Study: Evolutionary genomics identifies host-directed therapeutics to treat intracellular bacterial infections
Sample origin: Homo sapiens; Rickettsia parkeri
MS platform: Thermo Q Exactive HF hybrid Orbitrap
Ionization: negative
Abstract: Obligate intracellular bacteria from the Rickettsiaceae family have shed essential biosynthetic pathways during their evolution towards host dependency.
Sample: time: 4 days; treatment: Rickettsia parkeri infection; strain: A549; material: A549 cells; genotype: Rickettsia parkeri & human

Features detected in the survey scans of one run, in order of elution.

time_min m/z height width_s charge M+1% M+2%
9.37 247.0935 8.9e5 2 - - -
9.37 345.0705 3.1e5 2 - - -
9.38 219.0620 2.5e5 2 - - -
9.38 97.2394 2.2e5 3 - - -
9.39 296.8715 1.2e5 4 - - -
9.39 362.9290 1.2e5 8 - - -
9.39 203.0672 1.3e5 2 - - -
9.40 196.8942 9.6e5 22 - - -
9.40 398.0259 5.6e5 5 - - -
9.40 275.0886 5.3e5 3 - - -
9.40 233.0778 2.4e5 3 - - -
9.40 91.0203 2.4e5 3 - - -
9.40 373.0654 1.9e5 2 - - -
9.40 284.9160 1.1e5 3 - - -
9.41 164.9569 1.2e6 19 - - -
9.41 300.0489 1.1e6 5 1 10 -
9.41 252.0391 7.6e5 3 1 8 -
9.41 242.8997 3.0e5 19 - - -
9.41 249.1456 2.6e5 3 - - -
9.41 90.9881 2.6e5 7 - - -
9.41 176.8933 2.3e5 3 - - -
9.41 496.0030 2.1e5 3 - - -
9.41 293.0199 2.0e5 3 - - -
9.41 291.9432 1.2e5 3 - - -
9.41 301.1169 1.2e5 3 - - -
9.41 191.0674 5.2e5 3 - - -
9.41 304.1150 4.3e5 3 - - -
9.41 91.0061 2.0e5 3 - - -
9.41 402.0916 1.9e5 2 - - -
9.42 289.0441 1.0e5 3 - - -
9.43 90.9873 2.6e5 5 - - -
9.43 386.0335 1.6e5 3 - - -
9.43 266.9677 1.0e5 6 - - -
9.44 640.7741 1.4e5 10 - - -
9.44 188.0674 9.5e4 3 - - -
9.44 154.9750 4.5e5 5 - - -
9.45 194.8942 3.3e5 1 - - -
9.45 91.0193 2.7e5 5 - - -
9.45 350.9290 9.3e4 3 - - -
9.46 136.8630 1.2e6 13 - - -
